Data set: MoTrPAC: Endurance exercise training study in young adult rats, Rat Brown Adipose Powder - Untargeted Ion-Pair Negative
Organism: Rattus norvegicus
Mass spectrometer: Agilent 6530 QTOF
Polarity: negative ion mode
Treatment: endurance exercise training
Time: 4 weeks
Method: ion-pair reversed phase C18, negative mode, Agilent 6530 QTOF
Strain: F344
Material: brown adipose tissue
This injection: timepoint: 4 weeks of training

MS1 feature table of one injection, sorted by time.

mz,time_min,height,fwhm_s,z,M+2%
376.099,10.18,3.3e3,7,1,-
219.978,10.18,2.7e3,17,-,-
338.989,10.20,7.4e3,5,-,-
942.247,10.20,6.6e3,5,1,18
455.098,10.20,5.9e3,7,1,7
399.100,10.20,3.3e3,7,1,-
349.026,10.23,2.4e3,6,-,-
130.944,10.28,2.6e3,27,-,-
422.087,10.29,3.3e3,6,-,-
443.251,10.36,2.6e3,7,-,-
141.017,10.38,4.2e3,25,-,-
345.134,10.39,6.3e3,6,-,-
360.104,10.41,3.8e3,6,-,-
325.065,10.43,1.0e4,5,-,-
285.073,10.43,1.0e4,6,1,-
410.042,10.43,4.1e3,5,1,-
388.061,10.43,4.0e3,6,-,-
326.193,10.44,4.1e3,26,-,-
305.043,10.44,2.2e3,5,-,-
638.868,10.46,2.5e3,23,-,-
306.076,10.48,4.0e3,6,-,-
486.079,10.48,3.6e3,7,-,-
172.991,10.53,4.5e3,5,-,-
462.067,10.53,4.4e3,6,1,-
656.831,10.53,3.0e3,10,-,-
161.914,10.53,3.0e3,25,-,-
484.048,10.53,2.6e3,6,-,-
486.876,10.54,5.0e3,10,-,-
225.926,10.54,4.0e3,35,-,-
509.140,10.54,3.5e3,7,1,-
713.258,10.56,1.0e4,4,1,10
600.067,10.56,7.8e3,6,-,-
798.235,10.56,5.5e3,4,1,-
512.115,10.56,4.8e3,6,-,-
685.044,10.56,4.1e3,6,-,-
883.213,10.56,2.9e3,5,1,-
231.943,10.56,2.7e3,11,-,-
530.037,10.56,2.6e3,6,-,-
594.050,10.56,2.6e3,7,-,-
795.261,10.56,2.5e3,5,-,-
770.022,10.56,2.4e3,6,-,-
1081.382,10.56,2.3e3,4,-,-
509.073,10.56,2.3e3,5,-,-
679.028,10.58,2.5e3,6,-,-
443.064,10.58,2.2e3,5,-,-
571.853,10.59,5.0e3,9,-,-
401.899,10.59,4.2e3,9,-,-
316.921,10.59,4.0e3,9,-,-
634.929,10.59,3.8e3,10,1,-
628.940,10.59,3.6e3,15,-,-
719.907,10.59,3.1e3,11,1,-
889.861,10.59,2.4e3,8,-,-
527.970,10.61,9.9e3,15,1,-
443.125,10.61,8.7e3,5,1,-
347.149,10.61,6.9e3,5,1,-
612.947,10.61,6.4e3,11,1,-
503.958,10.61,3.6e3,15,-,-
804.885,10.61,2.9e3,7,-,-
395.882,10.61,2.2e3,29,-,-
962.902,10.63,3.1e3,6,-,-
792.946,10.64,1.1e4,5,1,-
877.923,10.64,5.5e3,7,1,-
1129.984,10.64,4.7e3,5,1,12
1086.021,10.64,4.3e3,6,1,-
701.952,10.64,3.6e3,6,-,-
1151.965,10.64,3.2e3,5,-,-
679.968,10.64,3.1e3,6,-,-
1123.997,10.64,3.0e3,6,1,-
1173.947,10.64,2.7e3,5,-,-
786.928,10.64,2.4e3,6,-,-
1105.974,10.64,2.4e3,5,-,-
698.985,10.64,2.2e3,5,-,-
1106.961,10.64,2.2e3,5,-,-
1159.060,10.66,8.3e3,5,1,-
782.134,10.66,7.1e3,6,1,-
1108.002,10.66,4.0e3,6,1,-
720.965,10.66,2.9e3,5,1,-
1145.978,10.66,2.8e3,6,1,-
1084.980,10.66,2.2e3,7,-,-
771.119,10.68,9.1e3,6,1,18
481.977,10.68,8.4e3,16,-,-
793.101,10.68,7.5e3,6,1,12
878.080,10.68,4.4e3,5,-,-
963.055,10.68,2.3e3,6,1,-
832.099,10.68,2.2e3,8,1,-
1013.192,10.73,9.8e3,4,1,21
495.102,10.73,5.7e3,4,-,-
1061.064,10.73,4.1e3,5,-,-
828.113,10.73,3.6e3,4,1,-
1035.173,10.73,2.9e3,4,1,-
976.087,10.74,8.5e3,5,1,11
543.965,10.74,5.1e3,14,-,-
885.092,10.74,2.6e3,4,1,-
1038.253,10.79,2.2e3,5,-,-
638.052,10.81,6.8e3,6,1,-
1010.926,10.81,3.1e3,5,-,-
526.943,10.81,2.6e3,5,-,-
440.106,10.81,2.4e3,5,-,-
980.048,10.83,9.3e3,6,1,-
589.940,10.83,8.3e3,6,-,-
966.962,10.83,6.6e3,5,1,-
426.036,10.83,5.1e3,6,1,-
988.945,10.83,4.3e3,5,-,-
782.159,10.83,3.4e3,6,1,-
611.923,10.83,3.3e3,6,-,-
1020.243,10.83,3.2e3,6,1,28
583.923,10.83,2.6e3,6,-,-
601.898,10.83,2.2e3,5,-,-
989.988,10.84,1.1e4,5,1,-
1055.939,10.84,3.3e3,5,-,-
124.988,10.84,2.8e3,5,-,-
1011.972,10.86,7.9e3,5,-,-
624.925,10.86,4.1e3,4,-,-
634.950,10.86,4.0e3,6,-,-
417.133,10.86,2.4e3,5,-,-
1043.450,10.91,3.2e3,13,-,-
587.978,10.91,2.2e3,7,-,-
561.908,10.93,6.4e3,14,1,41
1042.948,10.93,5.4e3,9,1,-
789.452,10.93,2.5e3,8,-,-
1036.969,10.94,8.5e3,17,-,-
521.007,10.94,7.7e3,12,-,-
1023.975,10.94,3.9e3,12,-,-
1031.960,10.94,3.9e3,7,2,-
524.962,10.94,3.8e3,8,2,-
1028.982,10.94,3.6e3,13,1,-
623.920,10.94,3.1e3,18,-,-
79.327,10.94,2.7e3,9,-,-
79.238,10.94,2.4e3,7,-,-
1068.903,10.96,1.1e4,16,1,48
1028.002,10.96,5.4e3,9,-,-
77.484,10.96,4.6e3,6,-,-
778.461,10.96,3.3e3,6,2,-
77.396,10.96,3.0e3,7,-,-
77.309,10.96,2.8e3,7,-,-
80.832,10.96,2.6e3,6,-,-
79.416,10.96,2.4e3,8,-,-
158.926,10.96,2.2e3,12,-,-
50.246,10.96,2.1e3,6,-,-
771.947,10.98,3.9e3,7,-,-
652.046,10.98,2.8e3,6,-,-
51.368,10.98,2.8e3,7,-,-
81.366,10.98,2.4e3,9,-,-
605.913,10.98,2.2e3,25,-,-
426.022,10.99,4.3e3,52,1,-
1037.971,11.01,2.2e3,17,-,-
1024.479,11.03,2.3e3,11,-,-
1035.470,11.04,3.3e3,8,-,-
739.203,11.06,5.5e3,21,1,-
933.018,11.06,2.4e3,18,-,-
835.041,11.08,6.2e3,6,1,-
624.906,11.08,3.1e3,21,-,-
1061.923,11.08,2.4e3,9,1,-
532.445,11.09,9.3e3,11,2,-
1063.901,11.09,8.2e3,10,1,-
618.922,11.09,8.1e3,11,1,9
1050.433,11.09,3.7e3,11,1,-
812.398,11.09,2.8e3,8,-,-
1061.424,11.11,4.4e3,9,1,-
576.910,11.13,6.2e3,12,1,17
796.935,11.13,2.8e3,10,-,-
1076.890,11.13,2.4e3,7,2,-
1118.808,11.13,2.2e3,8,1,-
640.903,11.14,3.5e3,13,1,-
556.906,11.14,2.9e3,10,-,-
628.911,11.14,2.6e3,15,-,-
1045.957,11.14,2.5e3,10,2,-
1072.414,11.14,2.5e3,7,-,-
549.952,11.16,4.9e3,13,-,-
1109.859,11.16,4.1e3,11,1,-
547.155,11.16,2.9e3,6,1,-
1078.930,11.18,7.6e3,11,1,-
643.879,11.18,5.9e3,10,1,-
1100.911,11.18,4.0e3,10,-,-
749.249,11.19,6.5e3,6,1,-
749.925,11.19,5.7e3,13,1,19
187.007,11.19,5.4e3,4,-,-
1122.893,11.19,2.7e3,8,1,-
706.873,11.19,2.4e3,11,-,-
115.921,11.21,8.0e3,12,-,-
194.989,11.21,6.6e3,8,-,-
130.992,11.21,3.8e3,8,-,-
459.193,11.21,2.5e3,6,-,-
824.177,11.21,2.3e3,9,1,-
1194.837,11.21,2.2e3,8,-,-
590.960,11.23,9.9e3,6,-,-
823.107,11.23,9.9e3,7,1,11
792.175,11.23,7.4e3,7,1,11
100.934,11.23,6.7e3,12,-,-
800.145,11.23,6.2e3,5,1,11
395.149,11.23,4.9e3,13,1,-
116.928,11.23,4.2e3,9,-,-
62.988,11.23,3.9e3,12,-,-
241.010,11.23,3.5e3,7,-,-
760.109,11.23,3.3e3,5,-,-
359.124,11.23,2.7e3,6,-,-
112.986,11.23,2.5e3,7,-,-
908.085,11.23,2.5e3,8,-,-
728.855,11.23,2.3e3,9,-,-
634.930,11.24,7.8e3,12,1,-
